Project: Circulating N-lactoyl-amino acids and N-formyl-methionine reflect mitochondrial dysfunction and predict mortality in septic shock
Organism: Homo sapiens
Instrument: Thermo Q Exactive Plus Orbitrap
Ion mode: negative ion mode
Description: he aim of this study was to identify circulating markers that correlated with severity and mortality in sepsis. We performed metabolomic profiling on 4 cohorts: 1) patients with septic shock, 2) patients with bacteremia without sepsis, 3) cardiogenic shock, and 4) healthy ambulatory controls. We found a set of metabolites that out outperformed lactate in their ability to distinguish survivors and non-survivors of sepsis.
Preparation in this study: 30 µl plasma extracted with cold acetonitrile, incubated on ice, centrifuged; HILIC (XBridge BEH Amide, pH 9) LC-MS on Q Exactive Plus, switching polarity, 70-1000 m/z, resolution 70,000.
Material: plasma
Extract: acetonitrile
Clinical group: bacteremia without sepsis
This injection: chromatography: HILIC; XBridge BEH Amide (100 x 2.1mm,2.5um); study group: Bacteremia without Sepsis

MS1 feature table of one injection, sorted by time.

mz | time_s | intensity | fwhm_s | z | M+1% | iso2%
251.094 | 231 | 3.5e5 | 4 | - | - | -
212.839 | 231 | 3.0e5 | 11 | - | - | -
115.015 | 231 | 2.9e5 | 13 | - | - | -
173.004 | 231 | 2.9e5 | 5 | - | - | -
648.739 | 231 | 2.9e5 | 5 | - | - | -
215.014 | 231 | 2.8e5 | 7 | - | - | -
154.881 | 231 | 2.7e5 | 12 | - | - | -
253.093 | 231 | 2.7e5 | 8 | - | - | -
137.892 | 231 | 2.6e5 | 8 | - | - | -
236.103 | 231 | 2.6e5 | 8 | - | - | -
221.034 | 231 | 2.4e5 | 7 | - | - | -
500.279 | 231 | 2.1e5 | 6 | - | - | -
191.073 | 231 | 1.9e5 | 7 | - | - | -
159.024 | 231 | 1.7e5 | 6 | - | - | -
248.064 | 231 | 1.7e5 | 6 | - | - | -
261.001 | 231 | 1.4e5 | 6 | - | - | -
511.291 | 231 | 1.4e5 | 5 | - | - | -
282.778 | 231 | 1.3e5 | 12 | - | - | -
253.145 | 231 | 1.2e5 | 11 | - | - | -
267.073 | 231 | 1.1e5 | 7 | - | - | -
159.845 | 231 | 1.0e5 | 12 | - | - | -
216.051 | 231 | 9.4e4 | 4 | - | - | -
442.142 | 231 | 8.6e4 | 9 | - | - | -
288.769 | 231 | 8.5e4 | 7 | - | - | -
184.061 | 231 | 8.3e4 | 20 | - | - | -
226.816 | 231 | 8.3e4 | 11 | - | - | -
672.718 | 231 | 8.2e4 | 5 | - | - | -
173.057 | 231 | 7.6e4 | 11 | - | - | -
191.067 | 231 | 6.7e4 | 7 | - | - | -
168.858 | 231 | 6.5e4 | 12 | - | - | -
214.837 | 231 | 6.0e4 | 9 | - | - | -
502.275 | 231 | 6.0e4 | 7 | - | - | -
228.813 | 231 | 6.0e4 | 9 | - | - | -
132.954 | 231 | 5.7e4 | 48 | - | - | -
173.046 | 231 | 5.6e4 | 18 | - | - | -
193.072 | 231 | 5.6e4 | 8 | - | - | -
163.840 | 231 | 5.6e4 | 6 | - | - | -
279.039 | 231 | 5.2e4 | 8 | - | - | -
134.047 | 231 | 5.1e4 | 23 | - | - | -
105.038 | 231 | 4.6e4 | 29 | - | - | -
196.843 | 231 | 4.4e4 | 9 | - | - | -
266.804 | 232 | 5.8e5 | 11 | - | - | -
298.042 | 232 | 3.2e5 | 5 | - | - | -
121.051 | 232 | 2.9e5 | 8 | - | - | -
670.721 | 232 | 2.7e5 | 7 | - | - | -
308.078 | 232 | 2.4e5 | 7 | - | - | -
172.019 | 232 | 2.3e5 | 11 | - | - | -
181.000 | 232 | 2.3e5 | 12 | - | - | -
191.083 | 232 | 2.2e5 | 6 | 1 | 18 | -
286.772 | 232 | 2.0e5 | 11 | - | - | -
263.051 | 232 | 2.0e5 | 6 | - | - | -
272.795 | 232 | 1.9e5 | 11 | - | - | -
386.715 | 232 | 1.7e5 | 9 | - | - | -
231.028 | 232 | 1.4e5 | 11 | - | - | -
384.718 | 232 | 1.4e5 | 11 | - | - | -
130.957 | 232 | 1.4e5 | 48 | - | - | -
275.036 | 232 | 1.4e5 | 9 | - | - | -
293.997 | 232 | 1.3e5 | 9 | - | - | -
342.733 | 232 | 1.2e5 | 8 | - | - | -
344.731 | 232 | 1.2e5 | 9 | - | - | -
330.754 | 232 | 1.2e5 | 9 | - | - | -
130.087 | 232 | 1.0e5 | 12 | - | - | -
163.061 | 232 | 9.3e4 | 12 | - | - | -
162.023 | 232 | 9.1e4 | 6 | - | - | -
271.041 | 232 | 8.1e4 | 8 | - | - | -
284.000 | 232 | 7.9e4 | 5 | - | - | -
259.113 | 232 | 6.6e4 | 7 | - | - | -
173.093 | 232 | 6.2e4 | 7 | - | - | -
273.057 | 232 | 6.0e4 | 7 | - | - | -
382.721 | 232 | 5.8e4 | 9 | - | - | -
267.065 | 232 | 4.7e4 | 10 | - | - | -
84.951 | 233 | 6.5e5 | 14 | - | - | -
269.051 | 233 | 6.2e5 | 8 | - | - | -
330.029 | 233 | 4.3e5 | 5 | - | - | -
268.054 | 233 | 1.9e5 | 7 | - | - | -
167.837 | 233 | 1.6e5 | 14 | - | - | -
186.077 | 233 | 1.5e5 | 9 | - | - | -
300.067 | 233 | 9.5e4 | 9 | - | - | -
398.104 | 233 | 9.0e4 | 11 | - | - | -
221.053 | 233 | 6.3e4 | 7 | - | - | -
220.976 | 233 | 6.2e4 | 6 | - | - | -
462.645 | 233 | 6.1e4 | 8 | - | - | -
516.609 | 233 | 5.4e4 | 7 | - | - | -
114.031 | 233 | 5.4e4 | 13 | - | - | -
135.971 | 233 | 4.7e4 | 18 | - | - | -
520.603 | 233 | 4.4e4 | 8 | - | - | -
201.802 | 233 | 4.4e4 | 7 | - | - | -
237.003 | 233 | 4.3e4 | 12 | - | - | -
309.101 | 233 | 4.2e4 | 6 | - | - | -
265.075 | 233 | 4.2e4 | 17 | - | - | -
87.045 | 235 | 5.0e5 | 6 | - | - | -
198.114 | 235 | 4.8e5 | 7 | 1 | 14 | -
171.116 | 235 | 4.6e5 | 6 | - | - | -
294.993 | 235 | 4.1e5 | 9 | - | - | -
197.808 | 235 | 4.0e5 | 12 | - | - | -
326.760 | 235 | 3.2e5 | 11 | - | - | -
195.811 | 235 | 3.2e5 | 12 | - | - | -
284.775 | 235 | 2.5e5 | 11 | - | - | -
270.044 | 235 | 2.5e5 | 6 | - | - | -
328.757 | 235 | 2.4e5 | 11 | - | - | -
91.030 | 235 | 2.4e5 | 11 | - | - | -
182.032 | 235 | 2.2e5 | 20 | - | - | -
371.105 | 235 | 2.0e5 | 11 | 1 | 18 | 35
199.805 | 235 | 2.0e5 | 13 | - | - | -
153.869 | 235 | 1.8e5 | 8 | - | - | -
399.166 | 235 | 1.6e5 | 6 | - | - | -
324.763 | 235 | 1.5e5 | 9 | - | - | -
228.077 | 235 | 1.3e5 | 6 | - | - | -
314.905 | 235 | 1.3e5 | 17 | - | - | -
442.677 | 235 | 1.1e5 | 9 | - | - | -
341.245 | 235 | 1.1e5 | 5 | - | - | -
155.866 | 235 | 1.1e5 | 9 | - | - | -
342.078 | 235 | 9.8e4 | 8 | - | - | -
502.633 | 235 | 8.4e4 | 9 | - | - | -
224.819 | 235 | 7.6e4 | 9 | - | - | -
301.052 | 235 | 7.6e4 | 13 | - | - | -
129.092 | 235 | 7.1e4 | 23 | - | - | -
313.909 | 235 | 7.1e4 | 18 | - | - | -
311.912 | 235 | 7.0e4 | 19 | - | - | -
340.736 | 235 | 6.8e4 | 8 | - | - | -
504.630 | 235 | 6.2e4 | 9 | - | - | -
152.108 | 235 | 6.2e4 | 6 | - | - | -
404.686 | 235 | 5.6e4 | 7 | - | - | -
518.606 | 235 | 5.2e4 | 9 | - | - | -
346.118 | 235 | 5.2e4 | 7 | - | - | -
236.953 | 235 | 4.7e4 | 9 | - | - | -
469.141 | 235 | 4.6e4 | 6 | - | - | -
154.037 | 235 | 3.9e4 | 5 | - | - | -
127.040 | 235 | 3.7e4 | 30 | - | - | -
126.020 | 235 | 3.2e4 | 10 | - | - | -
119.947 | 236 | 5.4e5 | 12 | - | - | -
231.064 | 236 | 4.6e5 | 7 | - | - | -
325.081 | 236 | 4.1e5 | 6 | - | - | -
252.122 | 236 | 4.1e5 | 7 | - | - | -
195.087 | 236 | 2.6e5 | 7 | - | - | -
121.944 | 236 | 2.1e5 | 12 | - | - | -
169.834 | 236 | 2.0e5 | 13 | - | - | -
146.966 | 236 | 1.9e5 | 25 | - | - | -
388.161 | 236 | 1.9e5 | 5 | - | - | -
266.107 | 236 | 1.8e5 | 7 | - | - | -
233.061 | 236 | 1.4e5 | 8 | - | - | -
148.991 | 236 | 1.3e5 | 9 | - | - | -
327.078 | 236 | 1.2e5 | 6 | - | - | -
171.832 | 236 | 1.0e5 | 14 | - | - | -
321.064 | 236 | 1.0e5 | 6 | - | - | -
143.108 | 236 | 9.5e4 | 81 | - | - | -
460.648 | 236 | 8.4e4 | 9 | - | - | -
299.061 | 236 | 8.4e4 | 5 | - | - | -
446.671 | 236 | 8.3e4 | 8 | - | - | -
400.692 | 236 | 7.7e4 | 9 | - | - | -
277.096 | 236 | 7.3e4 | 11 | - | - | -
273.092 | 236 | 7.2e4 | 9 | - | - | -
182.119 | 236 | 7.0e4 | 11 | - | - | -
189.041 | 236 | 5.7e4 | 7 | - | - | -
295.085 | 236 | 5.2e4 | 8 | - | - | -
213.124 | 236 | 5.1e4 | 6 | - | - | -
122.036 | 236 | 4.7e4 | 8 | - | - | -
230.140 | 236 | 4.3e4 | 5 | - | - | -
251.129 | 236 | 3.9e4 | 6 | - | - | -
211.047 | 237 | 2.2e5 | 6 | - | - | -
130.023 | 237 | 1.2e5 | 11 | - | - | -
250.982 | 237 | 1.0e5 | 11 | - | - | -
215.067 | 237 | 9.3e4 | 6 | - | - | -
566.334 | 237 | 8.4e4 | 4 | - | - | -
229.144 | 237 | 6.9e4 | 5 | - | - | -
248.979 | 237 | 5.0e4 | 5 | - | - | -
268.096 | 237 | 4.4e4 | 5 | - | - | -
234.976 | 237 | 4.4e4 | 8 | - | - | -
99.045 | 238 | 6.2e5 | 5 | - | - | -
160.062 | 238 | 1.4e5 | 5 | - | - | -
140.913 | 238 | 1.1e5 | 8 | - | - | -
156.013 | 238 | 7.6e4 | 84 | - | - | -
210.111 | 238 | 6.9e4 | 7 | - | - | -
168.067 | 238 | 4.0e4 | 8 | - | - | -
136.991 | 238 | 3.0e4 | 7 | - | - | -
131.071 | 239 | 2.3e5 | 13 | - | - | -
230.997 | 239 | 1.7e5 | 6 | - | - | -
142.910 | 239 | 7.3e4 | 18 | - | - | -
250.835 | 239 | 6.3e4 | 5 | - | - | -
276.978 | 239 | 5.6e4 | 6 | - | - | -
134.918 | 239 | 4.6e4 | 8 | - | - | -
257.819 | 239 | 4.1e4 | 5 | - | - | -
292.845 | 239 | 3.5e4 | 5 | - | - | -
174.887 | 239 | 3.2e4 | 6 | - | - | -
214.884 | 239 | 3.0e4 | 6 | - | - | -
443.156 | 241 | 1.2e5 | 8 | - | - | -
74.962 | 241 | 1.1e5 | 10 | - | - | -
301.043 | 241 | 9.5e4 | 6 | - | - | -
552.130 | 241 | 8.3e4 | 7 | - | - | -
132.921 | 241 | 6.8e4 | 10 | - | - | -
248.838 | 241 | 5.8e4 | 5 | - | - | -
143.021 | 241 | 5.6e4 | 12 | - | - | -
156.965 | 241 | 5.5e4 | 7 | - | - | -
272.883 | 241 | 5.4e4 | 8 | - | - | -
198.893 | 241 | 5.0e4 | 5 | - | - | -
164.836 | 241 | 4.9e4 | 6 | - | - | -
302.035 | 241 | 4.3e4 | 6 | - | - | -
255.822 | 241 | 4.2e4 | 6 | - | - | -
261.007 | 241 | 4.1e4 | 6 | - | - | -
252.979 | 241 | 3.7e4 | 11 | - | - | -
